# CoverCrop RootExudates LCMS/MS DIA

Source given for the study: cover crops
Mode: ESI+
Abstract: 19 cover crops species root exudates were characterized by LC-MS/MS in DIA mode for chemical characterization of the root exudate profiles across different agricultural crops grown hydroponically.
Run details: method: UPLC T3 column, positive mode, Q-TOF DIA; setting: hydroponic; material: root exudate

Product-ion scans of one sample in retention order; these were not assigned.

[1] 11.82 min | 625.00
# m/z | intensidade
98.9619 | 32
100.0760 | 47
124.0876 | 29
201.0466 | 86
228.2325 | 68
279.0943 | 79
301.0753 | 24
310.3124 | 44
443.3347 | 30
455.3340 | 31
457.3502 | 32
487.3625 | 25
515.3928 | 26
554.3705 | 100
554.8723 | 62
555.3716 | 25
573.4716 | 82
574.4759 | 27

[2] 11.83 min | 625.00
# m/z | intensidade
98.9622 | 26
100.0763 | 43
124.0873 | 28
201.0476 | 81
228.2323 | 49
279.0939 | 80
301.0770 | 22
310.3106 | 30
413.3230 | 21
443.3342 | 31
455.3353 | 35
457.3516 | 29
487.3605 | 21
515.3939 | 20
554.3714 | 100
554.8731 | 54
555.3703 | 24
573.4730 | 52

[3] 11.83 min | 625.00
# m/z | intensidade
98.9613 | 26
100.0759 | 43
124.0872 | 29
201.0469 | 72
228.2329 | 36
279.0938 | 72
283.2639 | 21
301.0751 | 20
443.3361 | 26
455.3342 | 36
457.3506 | 29
487.3598 | 24
499.3615 | 22
515.3920 | 21
554.3711 | 100
554.8721 | 60
555.3691 | 22
573.4725 | 32

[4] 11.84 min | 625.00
# m/z | intensidade
98.9626 | 27
100.0757 | 45
124.0878 | 31
201.0470 | 81
228.2320 | 20
279.0947 | 77
301.0759 | 21
413.3235 | 21
443.3351 | 33
455.3354 | 37
457.3504 | 29
471.3673 | 28
487.3625 | 24
499.3620 | 25
515.3948 | 23
554.3708 | 100
554.8734 | 60
555.3730 | 26

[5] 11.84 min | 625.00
# m/z | intensidade
98.9619 | 26
100.0759 | 46
124.0875 | 24
201.0467 | 69
279.0943 | 78
301.0763 | 23
413.3239 | 20
443.3343 | 31
455.3337 | 29
457.3501 | 28
471.3646 | 31
487.3612 | 24
499.3595 | 25
515.3922 | 19
554.3696 | 100
554.8721 | 56
555.3721 | 29
590.5980 | 19

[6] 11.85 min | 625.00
# m/z | intensidade
98.9623 | 26
100.0765 | 46
124.0873 | 26
201.0467 | 70
279.0938 | 77
301.0769 | 20
413.3239 | 20
443.3334 | 31
455.3352 | 24
457.3500 | 29
471.3651 | 30
487.3606 | 21
499.3606 | 21
554.3712 | 100
554.8722 | 60
555.3698 | 25
559.1325 | 21
590.5993 | 23

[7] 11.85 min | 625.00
# m/z | intensidade
98.9623 | 28
100.0762 | 44
124.0871 | 28
201.0473 | 80
279.0941 | 76
301.0766 | 23
413.3262 | 21
443.3348 | 30
457.3497 | 28
471.3661 | 35
487.3615 | 19
515.3936 | 20
554.3711 | 100
554.8726 | 60
555.3741 | 26
559.1329 | 42
560.1332 | 19
590.6002 | 22

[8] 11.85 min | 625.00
# m/z | intensidade
98.9615 | 24
100.0757 | 42
124.0875 | 24
201.0466 | 69
279.0941 | 71
399.3083 | 18
443.3351 | 30
457.3486 | 24
471.3662 | 37
487.3607 | 21
515.3939 | 18
554.3708 | 100
554.8722 | 52
555.3720 | 20
559.1318 | 83
560.1333 | 39
561.1298 | 25
590.5971 | 22

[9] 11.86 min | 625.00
# m/z | intensidade
98.9621 | 16
100.0764 | 26
124.0877 | 17
201.0467 | 43
279.0941 | 49
301.0755 | 14
443.3334 | 15
457.3470 | 16
471.3649 | 22
487.3609 | 12
554.3704 | 50
554.8724 | 32
555.3723 | 11
559.1306 | 100
560.1317 | 46
561.1302 | 33
562.1321 | 10
590.5982 | 10

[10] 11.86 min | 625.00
# m/z | intensidade
98.9617 | 8
100.0760 | 13
124.0876 | 9
201.0466 | 21
266.9995 | 7
279.0939 | 22
301.0766 | 7
355.0715 | 7
443.3342 | 9
457.3490 | 8
471.3658 | 12
487.3607 | 7
554.3692 | 27
554.8716 | 16
559.1312 | 100
560.1323 | 45
561.1298 | 32
562.1305 | 10

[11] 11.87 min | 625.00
# m/z | intensidade
98.9624 | 5
100.0759 | 9
201.0465 | 14
266.9997 | 7
279.0941 | 14
281.0519 | 7
283.2638 | 5
355.0701 | 7
443.3351 | 6
457.3494 | 5
471.3651 | 8
487.3637 | 5
554.3698 | 16
554.8734 | 9
559.1315 | 100
560.1321 | 46
561.1299 | 34
562.1300 | 11

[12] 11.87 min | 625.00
# m/z | intensidade
98.9616 | 3
100.0762 | 5
201.0467 | 10
207.0331 | 4
266.9997 | 8
279.0939 | 10
281.0517 | 7
283.2636 | 8
355.0702 | 7
443.3343 | 4
471.3653 | 5
554.3706 | 10
554.8718 | 6
559.1318 | 100
560.1323 | 47
561.1306 | 34
562.1295 | 11
563.1290 | 3

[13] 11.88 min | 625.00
# m/z | intensidade
100.0761 | 4
124.0871 | 3
201.0471 | 8
207.0327 | 5
266.9996 | 8
279.0939 | 8
281.0520 | 8
283.2635 | 15
355.0700 | 9
371.1009 | 3
471.3649 | 5
554.3706 | 8
554.8728 | 4
559.1314 | 100
560.1322 | 49
561.1304 | 36
562.1298 | 12
563.1291 | 4

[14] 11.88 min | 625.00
# m/z | intensidade
100.0762 | 3
201.0469 | 6
207.0323 | 4
255.2330 | 3
266.9997 | 8
279.0938 | 6
281.0515 | 8
283.2637 | 21
284.2667 | 3
355.0706 | 8
471.3656 | 4
554.3706 | 6
554.8722 | 3
559.1313 | 100
560.1321 | 49
561.1298 | 35
562.1298 | 12
563.1292 | 4

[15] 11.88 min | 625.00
# m/z | intensidade
100.0762 | 3
201.0469 | 6
207.0329 | 5
255.2323 | 4
266.9995 | 8
279.0938 | 6
281.0515 | 8
283.2636 | 25
284.2668 | 4
311.2952 | 4
355.0697 | 8
554.3719 | 6
554.8717 | 3
559.1314 | 100
560.1323 | 48
561.1301 | 36
562.1302 | 12
563.1283 | 4

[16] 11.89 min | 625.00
# m/z | intensidade
100.0759 | 3
201.0466 | 5
207.0326 | 4
255.2322 | 6
266.9995 | 8
279.0940 | 5
281.0515 | 8
283.2634 | 27
284.2672 | 5
311.2946 | 6
355.0703 | 8
371.1013 | 3
554.3707 | 5
559.1310 | 100
560.1318 | 49
561.1296 | 35
562.1296 | 12
563.1282 | 4

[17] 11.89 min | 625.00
# m/z | intensidade
100.0761 | 3
201.0470 | 6
207.0328 | 5
255.2323 | 7
266.9992 | 8
279.0940 | 6
281.0512 | 8
283.2634 | 26
284.2677 | 5
311.2952 | 7
355.0698 | 9
494.5653 | 4
554.3710 | 4
559.1311 | 100
560.1318 | 50
561.1302 | 35
562.1298 | 12
563.1279 | 4

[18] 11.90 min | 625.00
# m/z | intensidade
100.0763 | 3
201.0465 | 6
207.0328 | 4
255.2324 | 7
267.0001 | 8
279.0933 | 6
281.0516 | 8
283.2635 | 23
284.2670 | 4
311.2951 | 7
355.0701 | 8
494.5656 | 6
554.3699 | 5
559.1314 | 100
560.1320 | 47
561.1299 | 35
562.1301 | 12
563.1285 | 4

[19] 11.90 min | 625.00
# m/z | intensidade
100.0760 | 4
201.0472 | 7
207.0326 | 4
255.2317 | 7
266.9998 | 8
279.0945 | 7
281.0510 | 8
283.2635 | 22
284.2668 | 4
311.2948 | 7
355.0697 | 7
494.5656 | 7
554.3708 | 5
559.1308 | 100
560.1321 | 49
561.1298 | 35
562.1298 | 12
563.1272 | 4

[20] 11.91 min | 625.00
# m/z | intensidade
100.0761 | 5
201.0466 | 8
207.0322 | 5
255.2321 | 7
266.9989 | 7
279.0940 | 8
281.0518 | 8
283.2633 | 21
311.2942 | 7
355.0699 | 8
494.5669 | 9
523.3606 | 4
554.3712 | 6
559.1313 | 100
560.1320 | 47
561.1298 | 35
562.1302 | 12
563.1301 | 4

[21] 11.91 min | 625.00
# m/z | intensidade
100.0759 | 6
124.0873 | 5
201.0468 | 11
255.2324 | 7
266.9994 | 7
279.0939 | 11
281.0515 | 8
283.2631 | 19
311.2947 | 7
355.0702 | 7
471.3654 | 5
494.5668 | 9
523.3607 | 6
554.3706 | 7
559.1310 | 100
560.1321 | 48
561.1297 | 34
562.1301 | 12

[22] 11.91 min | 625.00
# m/z | intensidade
100.0762 | 10
124.0874 | 6
201.0466 | 16
255.2326 | 8
279.0936 | 16
281.0519 | 8
283.2639 | 20
311.2949 | 7
355.0713 | 7
443.3350 | 7
471.3645 | 6
494.5671 | 11
523.3619 | 7
554.3705 | 10
559.1315 | 100
560.1319 | 48
561.1301 | 35
562.1304 | 10

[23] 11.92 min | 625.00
# m/z | intensidade
98.9622 | 9
100.0760 | 19
124.0870 | 11
201.0470 | 28
255.2333 | 10
279.0939 | 30
283.2631 | 23
427.3420 | 9
443.3338 | 10
471.3670 | 9
494.5672 | 14
523.3610 | 10
554.3694 | 16
554.8735 | 9
559.1313 | 100
560.1319 | 49
561.1303 | 36
562.1312 | 10

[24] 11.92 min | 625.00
# m/z | intensidade
98.9621 | 19
100.0762 | 33
124.0881 | 20
201.0472 | 47
279.0942 | 52
283.2639 | 34
301.0763 | 15
413.3231 | 13
427.3399 | 17
443.3349 | 21
457.3507 | 17
471.3661 | 18
494.5691 | 18
554.3709 | 26
554.8732 | 17
559.1318 | 100
560.1318 | 51
561.1312 | 32

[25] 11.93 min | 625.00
# m/z | intensidade
83.0859 | 31
95.0860 | 37
97.1021 | 37
98.9619 | 38
100.0761 | 76
124.0874 | 36
135.1176 | 41
201.0463 | 98
275.2733 | 34
279.0936 | 100
283.2647 | 50
293.2845 | 34
301.0758 | 32
310.3112 | 66
427.3390 | 46
443.3347 | 38
554.3715 | 44
559.1312 | 36

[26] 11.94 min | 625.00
# m/z | intensidade
83.0863 | 37
95.0858 | 41
97.1010 | 48
98.9617 | 30
100.0760 | 67
109.1015 | 30
121.1014 | 37
124.0878 | 32
135.1173 | 48
201.0470 | 92
275.2741 | 45
279.0940 | 100
283.2635 | 38
293.2858 | 40
310.3113 | 82
427.3396 | 38
443.3337 | 34
554.3696 | 33

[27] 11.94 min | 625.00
# m/z | intensidade
83.0858 | 42
95.0860 | 45
97.1012 | 52
100.0759 | 70
107.0857 | 35
109.1020 | 38
121.1012 | 48
135.1170 | 56
149.1331 | 38
201.0468 | 87
275.2736 | 56
279.0934 | 100
283.2636 | 35
293.2837 | 45
310.3109 | 97
427.3387 | 50
443.3351 | 37
603.4437 | 35

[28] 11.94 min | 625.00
# m/z | intensidade
81.0699 | 32
83.0859 | 41
95.0859 | 44
97.1016 | 51
100.0758 | 65
107.0858 | 35
109.1015 | 38
121.1008 | 51
124.0871 | 32
135.1173 | 56
149.1325 | 37
201.0461 | 81
275.2741 | 59
279.0939 | 79
293.2841 | 45
310.3109 | 100
427.3391 | 58
603.4436 | 46

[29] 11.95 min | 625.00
# m/z | intensidade
81.0704 | 32
83.0859 | 37
95.0856 | 43
97.1019 | 48
100.0758 | 57
121.1013 | 43
124.0875 | 30
135.1172 | 57
149.1323 | 37
201.0462 | 82
275.2738 | 52
279.0934 | 82
293.2851 | 47
310.3107 | 100
427.3394 | 59
443.3337 | 31
559.4177 | 32
603.4431 | 62

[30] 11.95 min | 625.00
# m/z | intensidade
95.0860 | 48
97.1014 | 48
100.0759 | 69
109.1020 | 38
121.1009 | 40
135.1170 | 55
201.0468 | 99
275.2741 | 54
279.0940 | 100
293.2845 | 48
310.3110 | 99
383.3135 | 40
427.3391 | 90
443.3339 | 41
471.3669 | 42
515.3929 | 42
559.4194 | 61
603.4437 | 100

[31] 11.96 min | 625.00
# m/z | intensidade
95.0857 | 30
97.1019 | 34
100.0757 | 63
121.1016 | 30
124.0876 | 34
135.1173 | 39
201.0466 | 95
275.2737 | 34
279.0939 | 89
310.3104 | 60
383.3132 | 50
427.3393 | 100
443.3347 | 37
471.3668 | 60
515.3921 | 60
559.4175 | 85
603.4438 | 98
604.4489 | 32

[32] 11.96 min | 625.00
# m/z | intensidade
95.0859 | 19
100.0759 | 46
124.0871 | 27
135.1166 | 20
201.0463 | 69
279.0938 | 73
310.3107 | 33
383.3130 | 57
427.3390 | 100
443.3343 | 27
457.3496 | 22
471.3651 | 68
487.3605 | 19
515.3918 | 65
559.4176 | 84
560.4207 | 21
603.4437 | 90
604.4488 | 22

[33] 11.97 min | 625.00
# m/z | intensidade
100.0760 | 36
124.0873 | 23
133.0869 | 16
201.0467 | 56
279.0937 | 55
383.3133 | 60
427.3398 | 100
428.3436 | 21
443.3323 | 22
457.3503 | 18
471.3658 | 81
472.3702 | 17
515.3917 | 80
516.3964 | 19
559.4178 | 77
560.4216 | 23
603.4441 | 64
604.4481 | 20

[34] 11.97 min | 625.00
# m/z | intensidade
98.9622 | 17
100.0762 | 32
124.0878 | 22
201.0465 | 51
279.0940 | 47
383.3130 | 57
413.3233 | 14
427.3389 | 100
428.3419 | 20
443.3332 | 17
457.3499 | 15
471.3646 | 91
472.3700 | 22
515.3918 | 82
516.3954 | 19
559.4180 | 72
560.4202 | 19
603.4434 | 51

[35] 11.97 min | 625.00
# m/z | intensidade
98.9618 | 14
100.0755 | 23
124.0875 | 18
201.0467 | 44
279.0940 | 41
383.3131 | 49
399.3096 | 13
427.3394 | 100
428.3441 | 20
443.3337 | 16
471.3658 | 97
472.3688 | 21
487.3598 | 12
515.3912 | 82
516.3958 | 18
559.4175 | 58
560.4215 | 15
603.4445 | 34

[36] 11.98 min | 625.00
# m/z | intensidade
98.9618 | 13
100.0762 | 23
124.0870 | 18
133.0867 | 12
201.0464 | 46
279.0941 | 51
301.0754 | 13
383.3123 | 38
427.3394 | 91
428.3432 | 20
443.3342 | 16
457.3527 | 14
471.3655 | 100
472.3700 | 24
515.3918 | 77
516.3967 | 19
559.4180 | 48
603.4454 | 23

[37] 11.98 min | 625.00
# m/z | intensidade
98.9618 | 13
100.0761 | 27
124.0869 | 17
201.0467 | 44
279.0934 | 44
301.0763 | 12
383.3135 | 33
427.3393 | 92
428.3431 | 18
443.3337 | 16
457.3502 | 13
471.3656 | 100
472.3695 | 24
487.3618 | 12
515.3920 | 73
516.3961 | 18
559.4178 | 38
603.4465 | 18

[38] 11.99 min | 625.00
# m/z | intensidade
98.9620 | 15
100.0761 | 31
124.0865 | 19
201.0468 | 56
279.0940 | 53
283.2632 | 14
383.3128 | 30
427.3389 | 94
428.3425 | 18
443.3352 | 22
457.3509 | 15
471.3655 | 100
472.3693 | 21
487.3611 | 16
515.3922 | 72
516.3960 | 13
559.4177 | 32
603.4447 | 14

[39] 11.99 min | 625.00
# m/z | intensidade
98.9620 | 18
100.0761 | 39
124.0869 | 23
201.0466 | 62
279.0942 | 64
283.2652 | 15
301.0765 | 18
383.3124 | 26
399.3098 | 15
427.3396 | 93
428.3446 | 19
443.3341 | 25
457.3507 | 21
471.3654 | 100
472.3682 | 23
487.3594 | 19
515.3907 | 58
559.4183 | 27

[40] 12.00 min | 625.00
# m/z | intensidade
98.9621 | 27
100.0757 | 50
124.0869 | 34
201.0467 | 98
279.0936 | 100
283.2635 | 18
301.0761 | 28
383.3121 | 25
413.3248 | 19
427.3386 | 82
428.3448 | 20
443.3336 | 32
457.3490 | 26
471.3645 | 91
472.3686 | 24
487.3609 | 20
515.3919 | 63
559.4175 | 28

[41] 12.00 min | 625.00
# m/z | intensidade
98.9617 | 30
100.0757 | 58
124.0875 | 39
201.0461 | 92
279.0941 | 100
283.2641 | 23
301.0746 | 30
383.3155 | 23
399.3092 | 24
413.3241 | 24
427.3395 | 70
443.3348 | 37
457.3495 | 33
471.3660 | 77
487.3608 | 24
501.3784 | 20
515.3914 | 49
559.4181 | 29

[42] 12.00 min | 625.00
# m/z | intensidade
98.9617 | 28
100.0759 | 52
124.0869 | 39
201.0466 | 99
279.0933 | 100
283.2643 | 19
284.2942 | 36
301.0750 | 24
383.3139 | 20
399.3092 | 19
413.3226 | 21
427.3392 | 52
443.3340 | 41
457.3498 | 29
471.3647 | 56
487.3582 | 22
501.3769 | 21
515.3913 | 37

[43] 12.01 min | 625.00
# m/z | intensidade
98.9616 | 31
100.0760 | 61
124.0879 | 41
201.0464 | 100
229.1430 | 24
279.0937 | 96
283.2631 | 23
284.2945 | 67
301.0757 | 23
367.1915 | 20
399.3096 | 22
413.3241 | 22
427.3401 | 43
443.3339 | 38
457.3492 | 31
471.3651 | 43
487.3613 | 27
515.3937 | 29

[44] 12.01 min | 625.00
# m/z | intensidade
98.9619 | 26
100.0764 | 56
124.0872 | 38
201.0469 | 93
279.0944 | 86
283.2638 | 26
284.2955 | 100
285.2980 | 17
301.0766 | 22
367.1887 | 18
399.3081 | 21
413.3235 | 25
427.3398 | 31
443.3346 | 38
457.3501 | 27
471.3668 | 30
487.3644 | 24
515.3939 | 20

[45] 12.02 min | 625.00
# m/z | intensidade
98.9618 | 20
100.0761 | 43
124.0876 | 27
201.0466 | 70
229.1415 | 12
279.0936 | 72
283.2640 | 21
284.2949 | 100
285.2988 | 19
301.0745 | 16
367.1891 | 15
399.3092 | 17
413.3233 | 13
427.3408 | 13
443.3334 | 26
457.3492 | 21
471.3664 | 15
487.3609 | 19

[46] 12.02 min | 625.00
# m/z | intensidade
98.9616 | 17
100.0763 | 33
124.0873 | 20
201.0466 | 53
229.1418 | 11
279.0938 | 55
283.2644 | 22
284.2951 | 100
285.2985 | 16
301.0760 | 14
367.1899 | 13
399.3086 | 12
413.3256 | 12
443.3350 | 24
457.3507 | 18
487.3614 | 15
501.3779 | 11
605.4056 | 9

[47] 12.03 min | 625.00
# m/z | intensidade
98.9618 | 13
100.0755 | 25
124.0866 | 17
201.0465 | 53
279.0931 | 50
283.2633 | 16
284.2950 | 100
285.2985 | 18
297.2804 | 10
301.0762 | 14
367.1891 | 11
399.3085 | 11
413.3231 | 11
443.3344 | 19
457.3491 | 16
487.3621 | 11
531.3868 | 9
583.3937 | 10

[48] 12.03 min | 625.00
# m/z | intensidade
98.9617 | 14
100.0761 | 31
124.0872 | 23
201.0464 | 55
279.0939 | 55
283.2648 | 18
284.2949 | 100
285.2999 | 21
297.2786 | 9
301.0753 | 13
367.1908 | 13
399.3080 | 12
413.3236 | 12
443.3352 | 19
457.3499 | 16
487.3630 | 13
531.3868 | 10
583.3896 | 9

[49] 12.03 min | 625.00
# m/z | intensidade
98.9612 | 17
100.0758 | 37
124.0870 | 27
201.0471 | 64
279.0938 | 72
280.0973 | 12
283.2628 | 19
284.2948 | 100
285.2993 | 15
301.0753 | 17
367.1900 | 19
383.3141 | 12
399.3077 | 14
413.3268 | 14
443.3340 | 23
457.3487 | 18
487.3612 | 20
583.3898 | 15

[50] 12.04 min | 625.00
# m/z | intensidade
98.9620 | 22
100.0760 | 54
124.0868 | 31
201.0461 | 80
229.1413 | 16
279.0938 | 79
283.2625 | 21
284.2953 | 100
285.3013 | 19
301.0753 | 17
367.1895 | 22
383.3161 | 16
399.3102 | 20
413.3235 | 18
443.3343 | 29
457.3508 | 21
487.3598 | 21
583.3909 | 24

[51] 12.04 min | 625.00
# m/z | intensidade
98.9615 | 24
100.0757 | 53
124.0877 | 39
201.0469 | 100
279.0933 | 99
280.0991 | 18
283.2626 | 18
284.2955 | 73
301.0766 | 23
367.1905 | 28
383.3126 | 18
399.3083 | 19
413.3215 | 18
443.3344 | 37
457.3501 | 31
487.3609 | 26
583.3898 | 26
605.4072 | 19

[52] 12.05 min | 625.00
# m/z | intensidade
98.9623 | 29
100.0761 | 62
124.0878 | 46
201.0466 | 100
229.1413 | 19
279.0932 | 98
284.2947 | 43
301.0752 | 26
367.1898 | 30
383.3136 | 23
399.3064 | 24
413.3241 | 23
443.3350 | 42
457.3482 | 30
487.3597 | 25
501.3758 | 17
583.3900 | 38
583.8943 | 22

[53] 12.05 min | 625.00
# m/z | intensidade
98.9621 | 29
100.0763 | 66
124.0873 | 47
201.0462 | 100
229.1432 | 18
279.0935 | 98
280.0971 | 18
284.2949 | 25
301.0752 | 25
367.1897 | 30
383.3118 | 27
399.3062 | 23
413.3238 | 24
443.3343 | 40
457.3491 | 23
487.3594 | 21
583.3896 | 40
583.8929 | 27

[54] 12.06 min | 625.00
# m/z | intensidade
98.9616 | 25
100.0762 | 65
124.0873 | 39
201.0462 | 91
279.0944 | 100
301.0764 | 25
367.1912 | 35
383.3127 | 27
399.3089 | 25
413.3238 | 24
429.3212 | 17
443.3337 | 38
457.3486 | 29
487.3587 | 25
531.3898 | 18
583.3917 | 46
583.8926 | 27
605.4082 | 19

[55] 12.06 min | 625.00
# m/z | intensidade
98.9622 | 22
100.0761 | 56
124.0872 | 31
201.0469 | 100
279.0942 | 89
301.0757 | 23
367.1906 | 29
383.3130 | 27
399.3087 | 20
413.3237 | 18
443.3343 | 33
457.3485 | 26
487.3622 | 22
496.2962 | 19
583.3920 | 46
583.8942 | 26
605.4072 | 18
617.4628 | 18

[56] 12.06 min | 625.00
# m/z | intensidade
98.9621 | 25
100.0757 | 56
124.0874 | 37
201.0464 | 97
279.0930 | 100
301.0751 | 22
367.1891 | 29
383.3130 | 25
399.3091 | 20
413.3234 | 19
443.3347 | 39
457.3492 | 29
487.3610 | 24
496.2937 | 18
531.3867 | 18
583.3923 | 52
583.8933 | 31
605.4072 | 19

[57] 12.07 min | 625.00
# m/z | intensidade
98.9620 | 30
100.0761 | 57
124.0875 | 38
201.0467 | 94
229.1414 | 18
279.0938 | 100
301.0761 | 27
367.1887 | 30
383.3139 | 33
399.3095 | 22
413.3246 | 26
443.3333 | 39
457.3503 | 29
487.3603 | 26
496.2978 | 23
501.3753 | 19
583.3926 | 66
583.8947 | 38

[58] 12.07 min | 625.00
# m/z | intensidade
98.9628 | 24
100.0758 | 56
124.0872 | 40
201.0468 | 100
279.0935 | 98
280.0973 | 18
301.0765 | 28
367.1898 | 32
383.3142 | 26
399.3076 | 22
413.3258 | 22
429.3192 | 17
443.3348 | 41
457.3503 | 25
487.3615 | 25
501.3758 | 17
583.3908 | 66
583.8934 | 39

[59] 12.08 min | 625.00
# m/z | intensidade
98.9621 | 27
100.0760 | 57
124.0865 | 40
201.0471 | 100
229.1423 | 18
279.0933 | 98
301.0753 | 22
367.1895 | 29
383.3132 | 28
399.3072 | 23
413.3242 | 25
429.3167 | 18
443.3346 | 37
457.3496 | 30
487.3599 | 26
583.3912 | 77
583.8934 | 47
584.3959 | 19

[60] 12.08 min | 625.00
# m/z | intensidade
98.9621 | 22
100.0760 | 58
124.0873 | 37
201.0470 | 95
279.0935 | 100
280.0986 | 19
301.0764 | 21
367.1903 | 27
383.3131 | 21
413.3233 | 21
443.3355 | 35
457.3483 | 23
487.3627 | 22
501.3758 | 17
531.3860 | 18
583.3916 | 75
583.8934 | 47
584.3963 | 17
